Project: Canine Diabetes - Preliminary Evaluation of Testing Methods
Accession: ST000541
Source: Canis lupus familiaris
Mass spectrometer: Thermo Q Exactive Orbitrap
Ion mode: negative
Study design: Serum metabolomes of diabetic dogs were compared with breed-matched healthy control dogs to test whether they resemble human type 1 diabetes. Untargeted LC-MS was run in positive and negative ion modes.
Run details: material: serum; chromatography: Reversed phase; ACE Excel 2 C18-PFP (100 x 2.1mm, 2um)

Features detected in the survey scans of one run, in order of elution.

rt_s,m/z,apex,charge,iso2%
41,574.5678,3.2e5,-,-
41,412.7183,3.1e5,-,-
41,528.6362,2.9e5,-,-
41,598.6155,2.5e5,-,-
41,830.4524,2.3e5,-,-
41,516.6547,2.3e5,-,-
41,822.4214,2.2e5,-,-
41,476.7115,2.2e5,-,-
41,832.4452,1.9e5,-,-
41,633.5933,1.9e5,-,-
41,694.5751,1.8e5,-,-
41,818.4231,1.8e5,-,-
41,602.5694,1.8e5,-,-
41,530.6338,1.7e5,-,-
41,488.7374,1.6e5,-,-
41,828.4586,1.5e5,-,-
41,612.5983,1.4e5,-,-
41,219.8773,1.3e5,-,-
41,576.6119,1.3e5,-,-
41,592.6302,1.2e5,-,-
41,613.5990,1.2e5,-,-
41,534.6712,1.0e5,-,-
41,862.4070,9.9e4,-,-
41,586.6403,9.1e4,-,-
42,191.9950,6.7e5,-,-
42,354.7594,4.6e5,-,-
42,470.6772,4.4e5,-,-
42,236.8450,4.2e5,-,-
42,228.8133,3.5e5,-,-
42,480.7068,3.3e5,-,-
42,584.5970,3.2e5,-,-
42,594.6259,2.9e5,-,-
42,244.8765,2.6e5,-,-
42,538.6648,2.3e5,-,-
42,418.7529,2.3e5,-,-
42,526.6389,2.2e5,-,-
42,658.5591,1.9e5,-,-
42,466.6824,1.8e5,-,-
42,604.6556,1.8e5,-,-
42,643.6222,1.6e5,-,-
42,551.6692,1.5e5,-,-
42,624.5604,1.4e5,-,-
42,704.5060,1.4e5,-,-
42,132.8679,1.2e5,-,-
42,661.5712,1.2e5,-,-
42,646.5452,1.2e5,-,-
42,230.8108,1.1e5,-,-
42,662.5257,1.0e5,-,-
42,614.5976,9.5e4,-,-
42,164.9095,5.6e5,-,-
42,362.7911,4.6e5,-,-
42,302.8350,4.6e5,-,-
42,234.8480,4.2e5,-,-
42,288.7689,3.9e5,-,-
42,596.6230,3.0e5,-,-
42,360.7941,3.0e5,-,-
42,420.7499,2.8e5,-,-
42,536.6674,2.5e5,-,-
42,472.6751,2.4e5,-,-
42,408.7248,2.0e5,-,-
42,306.8298,1.8e5,-,-
42,238.8421,1.7e5,-,-
42,613.6447,1.6e5,-,-
42,540.6604,1.3e5,-,-
42,482.7036,1.2e5,-,-
42,364.7883,2.0e5,-,-
42,422.7471,2.0e5,-,-
42,370.8224,1.7e5,-,-
42,546.6965,1.7e5,-,-
42,606.6526,1.6e5,-,-
42,246.8736,1.5e5,-,-
42,548.6928,1.5e5,-,-
42,490.7349,1.4e5,-,-
42,414.7154,1.4e5,-,-
42,85.0290,4.4e5,-,-
42,128.9596,2.3e5,-,-
42,161.9939,1.6e5,-,-
42,582.5563,1.2e5,-,-
42,125.0244,4.8e5,-,-
42,578.5635,3.9e5,-,-
42,100.0037,3.2e5,-,-
42,580.5597,2.5e5,-,-
42,566.5821,2.4e5,-,-
42,404.6860,1.9e5,-,-
42,572.5716,1.7e5,-,-
42,734.4670,1.3e5,-,-
43,226.8160,6.4e5,-,-
43,334.1256,6.1e5,-,-
43,176.0097,6.0e5,-,-
43,156.8777,5.1e5,-,-
43,576.5657,5.0e5,-,-
43,810.3941,4.9e5,-,-
43,518.6068,4.3e5,-,-
43,402.6891,4.3e5,-,-
43,460.6482,3.8e5,-,-
43,556.5973,3.8e5,-,-
43,516.6096,3.8e5,-,-
43,458.6512,3.6e5,-,-
43,648.5274,3.2e5,-,-
43,589.5685,3.2e5,-,-
43,790.4288,2.9e5,-,-
43,674.5126,2.9e5,-,-
43,462.6459,2.8e5,-,-
43,814.3922,2.7e5,-,-
43,649.5259,2.6e5,-,-
43,682.4993,2.4e5,-,-
43,148.0617,2.3e5,-,-
43,522.6002,2.2e5,-,-
43,568.5784,2.1e5,-,-
43,170.9937,2.1e5,-,-
43,398.6945,2.1e5,-,-
43,450.6650,2.0e5,-,-
43,456.6532,1.9e5,-,-
43,531.7149,1.9e5,-,-
43,170.8548,1.9e5,-,-
43,269.9799,1.6e5,-,-
43,620.5462,6.5e5,1,55
43,618.5501,6.1e5,-,-
43,448.6675,5.9e5,-,-
43,272.9919,5.9e5,-,-
43,168.8575,5.5e5,-,-
43,332.7507,5.4e5,-,-
43,344.7308,5.4e5,-,-
43,676.5083,5.3e5,-,-
43,798.4156,4.5e5,-,-
43,400.6919,4.4e5,-,-
43,390.7087,4.3e5,-,-
43,680.5016,4.1e5,-,-
43,274.9891,4.1e5,-,-
43,616.5511,4.0e5,-,-
43,164.8362,3.6e5,-,-
43,340.7367,3.6e5,-,-
43,624.7375,3.5e5,-,-
43,136.8774,3.4e5,-,-
43,231.0096,3.4e5,-,-
43,520.6046,3.3e5,-,-
43,508.6229,2.8e5,-,-
43,591.6708,2.7e5,-,-
43,589.6743,2.5e5,-,-
43,307.9129,2.4e5,-,-
43,190.0383,2.3e5,-,-
43,473.7556,5.8e5,-,-
43,301.8764,5.7e5,-,-
43,138.8752,5.5e5,-,-
43,413.8008,4.8e5,-,-
43,330.9498,3.8e5,-,-
43,475.7528,3.7e5,-,-
43,233.0432,3.2e5,-,-
43,564.7839,3.0e5,-,-
43,174.0168,3.0e5,-,-
43,496.8075,2.8e5,-,-
43,533.7120,2.8e5,-,-
43,196.0146,2.7e5,-,-
43,332.9476,6.4e5,-,-
43,224.8190,5.7e5,-,-
43,494.8102,5.6e5,-,-
43,417.7941,5.3e5,-,-
43,243.9181,4.8e5,-,-
43,233.0241,4.4e5,-,-
43,254.0440,4.3e5,-,-
43,378.8933,4.1e5,-,-
43,183.0358,3.8e5,-,-
43,234.9991,3.1e5,-,-
43,376.8964,3.0e5,-,-
43,492.8141,1.6e5,-,-
43,355.0884,6.6e5,-,-
43,166.8602,5.9e5,-,-
43,247.0226,5.3e5,-,-
43,249.9535,4.6e5,-,-
43,111.0086,4.1e5,-,-
43,214.6986,4.1e5,-,-
43,340.9605,4.0e5,-,-
43,328.9645,4.0e5,-,-
43,341.0160,5.6e5,-,-
43,79.9566,5.1e5,-,-
43,353.0726,4.6e5,-,-
43,322.9325,4.3e5,-,-
43,146.9935,4.1e5,-,-
43,186.9885,3.9e5,-,-
43,125.0067,3.1e5,-,-
43,122.9854,1.7e5,-,-
44,395.0779,6.5e5,-,-
44,391.0657,5.6e5,-,-
44,375.0704,5.1e5,-,-
44,127.0514,4.3e5,-,-
44,182.9507,3.8e5,-,-
44,258.0393,2.2e5,-,-
44,128.9832,1.8e5,-,-
44,204.9995,6.5e5,-,-
44,285.0548,6.0e5,-,-
44,132.0301,5.3e5,-,-
44,286.0594,4.5e5,-,-
44,365.0904,4.2e5,-,-
44,192.0221,1.5e5,-,-
44,100.0163,6.5e5,-,-
44,160.0381,4.8e5,-,-
44,277.0511,4.5e5,-,-
44,187.0374,3.6e5,-,-
44,185.0032,2.0e5,-,-
44,86.0004,1.5e5,-,-
